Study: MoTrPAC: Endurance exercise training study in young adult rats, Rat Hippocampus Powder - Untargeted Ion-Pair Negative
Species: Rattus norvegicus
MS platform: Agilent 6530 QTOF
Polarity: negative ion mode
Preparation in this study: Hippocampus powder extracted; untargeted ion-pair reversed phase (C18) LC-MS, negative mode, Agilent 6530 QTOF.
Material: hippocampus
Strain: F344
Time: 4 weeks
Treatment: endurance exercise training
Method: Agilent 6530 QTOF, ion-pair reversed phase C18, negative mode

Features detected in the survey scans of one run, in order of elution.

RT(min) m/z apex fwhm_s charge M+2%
9.46 953.134 2.2e3 11 1 -
9.46 1096.049 2.0e3 11 - -
9.46 1038.085 1.7e3 9 - -
9.46 890.135 1.5e3 6 1 -
9.46 732.066 1.3e3 9 - -
9.48 1023.119 2.1e3 9 1 -
9.48 477.147 1.3e3 8 - -
9.50 499.129 2.3e3 7 1 -
9.50 759.113 1.7e3 12 1 -
9.50 88.041 1.6e3 13 - -
9.50 976.117 1.4e3 14 1 -
9.51 521.106 3.7e3 13 - -
9.51 543.086 2.2e3 8 - -
9.51 718.140 1.1e3 8 - -
9.53 1095.044 4.1e3 15 - -
9.53 708.105 2.1e3 7 1 -
9.53 1020.085 1.7e3 6 - -
9.53 740.118 1.7e3 7 1 -
9.53 409.022 1.4e3 8 - -
9.53 1024.103 1.3e3 7 - -
9.53 1195.152 1.3e3 4 1 -
9.53 546.106 1.3e3 12 - -
9.53 544.087 1.3e3 6 - -
9.53 481.050 1.2e3 7 - -
9.53 602.041 1.1e3 12 - -
9.53 998.101 1.1e3 13 - -
9.53 435.119 1.1e3 13 - -
9.55 1000.110 4.4e3 5 1 17
9.55 1028.106 4.4e3 5 1 -
9.55 415.035 4.1e3 7 - -
9.55 1004.115 4.0e3 6 1 -
9.55 387.043 3.6e3 9 - -
9.55 612.065 3.3e3 8 1 -
9.55 937.148 1.9e3 6 1 -
9.55 1026.100 1.8e3 6 1 -
9.55 1044.093 1.6e3 10 1 -
9.55 907.070 1.6e3 5 - -
9.55 505.063 1.5e3 9 1 -
9.55 710.041 1.5e3 6 - -
9.55 1178.141 1.1e3 4 1 -
9.55 831.074 1.1e3 6 - -
9.56 130.052 2.4e3 12 - -
9.56 1177.153 1.5e3 6 - -
9.56 273.966 1.4e3 4 - -
9.56 385.086 1.1e3 5 - -
9.58 456.049 4.9e3 6 - -
9.58 653.080 2.8e3 6 1 -
9.58 675.062 2.6e3 5 - -
9.58 478.031 2.2e3 7 - -
9.58 450.032 1.2e3 5 - -
9.60 397.087 1.6e3 5 - -
9.60 415.097 1.6e3 6 - -
9.60 281.000 1.4e3 12 - -
9.60 200.057 1.4e3 5 - -
9.60 610.059 1.3e3 11 - -
9.60 259.019 1.3e3 4 - -
9.60 1191.106 1.2e3 5 - -
9.60 629.100 1.2e3 7 - -
9.60 416.038 1.2e3 6 - -
9.60 673.053 1.1e3 4 - -
9.61 1147.145 2.6e3 5 1 -
9.61 1169.125 2.4e3 4 1 47
9.61 974.108 1.9e3 4 - -
9.61 927.109 1.7e3 8 1 -
9.61 996.088 1.3e3 5 - -
9.63 392.114 3.0e3 6 - -
9.63 1183.079 2.5e3 4 1 -
9.63 659.112 2.2e3 6 1 -
9.63 961.082 2.2e3 4 - -
9.63 905.131 1.5e3 11 - -
9.63 799.056 1.4e3 4 - -
9.63 1177.067 1.2e3 5 - -
9.63 1192.093 1.2e3 8 - -
9.65 788.068 4.8e3 6 1 -
9.65 834.088 4.0e3 5 - -
9.65 856.069 4.0e3 4 - -
9.65 810.049 2.6e3 6 1 -
9.65 1084.088 2.3e3 6 1 -
9.65 878.052 1.8e3 6 - -
9.65 1106.073 1.5e3 6 1 -
9.65 906.123 1.5e3 4 - -
9.65 1155.087 1.3e3 4 - -
9.65 275.017 1.2e3 8 - -
9.65 1170.211 1.1e3 7 - -
9.66 682.128 2.2e3 16 1 -
9.66 709.032 2.0e3 9 - -
9.66 662.049 1.9e3 5 1 -
9.66 990.029 1.8e3 5 - -
9.66 917.122 1.5e3 6 - -
9.66 547.000 1.2e3 6 - -
9.66 832.036 1.1e3 5 - -
9.68 207.015 4.9e3 6 - -
9.68 135.030 3.5e3 7 - -
9.68 718.039 3.5e3 6 1 -
9.68 1130.074 3.3e3 7 1 -
9.68 968.044 2.9e3 6 1 -
9.68 1152.055 2.3e3 6 1 26
9.68 138.971 1.8e3 6 - -
9.68 639.046 1.7e3 9 - -
9.68 1067.033 1.5e3 7 - -
9.68 740.021 1.4e3 6 - -
9.68 661.027 1.3e3 6 - -
9.68 679.020 1.2e3 7 - -
9.68 325.071 1.1e3 7 - -
9.70 463.999 3.8e3 8 - -
9.70 962.069 3.1e3 6 1 16
9.70 672.022 2.2e3 6 - -
9.70 801.077 2.0e3 6 - -
9.70 950.989 1.8e3 6 - -
9.70 1006.027 1.6e3 6 - -
9.70 790.077 1.4e3 7 1 -
9.70 845.036 1.2e3 7 - -
9.70 1054.169 1.1e3 6 - -
9.71 868.002 4.7e3 6 1 -
9.71 526.996 3.1e3 7 - -
9.71 678.095 2.7e3 7 1 -
9.71 806.997 2.0e3 6 - -
9.71 1069.065 1.3e3 4 - -
9.73 889.983 2.9e3 5 1 -
9.73 628.011 2.8e3 5 - -
9.73 548.977 1.9e3 7 - -
9.73 184.986 1.7e3 7 - -
9.73 424.976 1.6e3 7 - -
9.73 766.044 1.4e3 4 1 -
9.73 649.993 1.3e3 6 - -
9.73 911.967 1.2e3 6 - -
9.73 487.972 1.2e3 6 - -
9.75 504.078 3.7e3 8 1 -
9.75 588.988 1.4e3 4 - -
9.75 284.912 1.3e3 5 - -
9.76 1146.069 2.2e3 5 - -
9.76 59.015 1.8e3 10 - -
9.76 694.126 1.3e3 11 - -
9.76 583.949 1.2e3 5 - -
9.76 1004.993 1.2e3 5 - -
9.78 539.985 2.7e3 5 - -
9.78 306.077 2.4e3 8 - -
9.78 282.953 2.2e3 7 - -
9.78 369.276 1.7e3 8 - -
9.78 561.968 1.7e3 6 1 -
9.78 928.061 1.7e3 5 - -
9.78 708.144 1.2e3 6 - -
9.80 959.984 3.6e3 4 - -
9.80 605.107 3.6e3 5 - -
9.80 696.144 3.1e3 12 1 -
9.80 827.047 2.9e3 6 1 -
9.80 938.002 2.1e3 4 - -
9.80 940.004 1.1e3 13 - -
9.81 884.003 1.7e3 5 - -
9.81 1180.032 1.7e3 6 1 -
9.83 1107.141 4.5e3 5 - -
9.83 806.049 3.9e3 4 - -
9.83 1129.122 2.0e3 4 - -
9.83 1068.121 1.5e3 6 - -
9.83 800.036 1.3e3 4 - -
9.83 850.108 1.2e3 4 - -
9.83 914.357 1.1e3 4 - -
9.85 1104.047 3.7e3 5 - -
9.85 436.955 2.8e3 8 - -
9.85 820.917 2.4e3 5 - -
9.85 1102.078 1.9e3 4 - -
9.85 771.077 1.7e3 4 - -
9.85 1147.043 1.6e3 9 - -
9.85 1070.060 1.3e3 6 - -
9.85 458.938 1.3e3 4 - -
9.85 1045.138 1.3e3 5 - -
9.85 847.135 1.2e3 5 - -
9.85 514.036 1.2e3 10 - -
9.86 798.934 4.4e3 5 - -
9.86 782.015 3.4e3 9 1 -
9.86 1169.094 2.5e3 7 1 -
9.86 436.958 2.5e3 8 - -
9.86 641.204 2.4e3 7 - -
9.86 1135.110 2.2e3 5 - -
9.86 907.948 1.9e3 4 - -
9.86 1042.058 1.6e3 5 1 -
9.86 742.990 1.6e3 8 - -
9.86 1084.928 1.4e3 7 - -
9.86 662.102 1.4e3 5 - -
9.86 1122.009 1.2e3 9 - -
9.88 885.968 3.6e3 6 1 -
9.88 722.949 2.8e3 9 - -
9.88 1056.932 1.8e3 5 - -
9.88 863.985 1.5e3 5 - -
9.88 1046.980 1.2e3 5 - -
9.90 523.990 4.8e3 7 - -
9.90 720.011 3.4e3 7 - -
9.90 685.005 2.6e3 6 - -
9.90 912.076 2.0e3 9 1 -
9.90 345.008 1.9e3 8 - -
9.90 716.936 1.9e3 9 - -
9.90 686.050 1.6e3 7 - -
9.90 542.070 1.3e3 8 - -
9.90 1112.034 1.3e3 4 - -
9.90 545.975 1.3e3 13 - -
9.90 1149.527 1.2e3 4 - -
9.91 772.038 4.8e3 8 - -
9.91 781.037 4.1e3 8 - -
9.91 999.108 3.6e3 7 1 -
9.91 803.975 2.3e3 9 - -
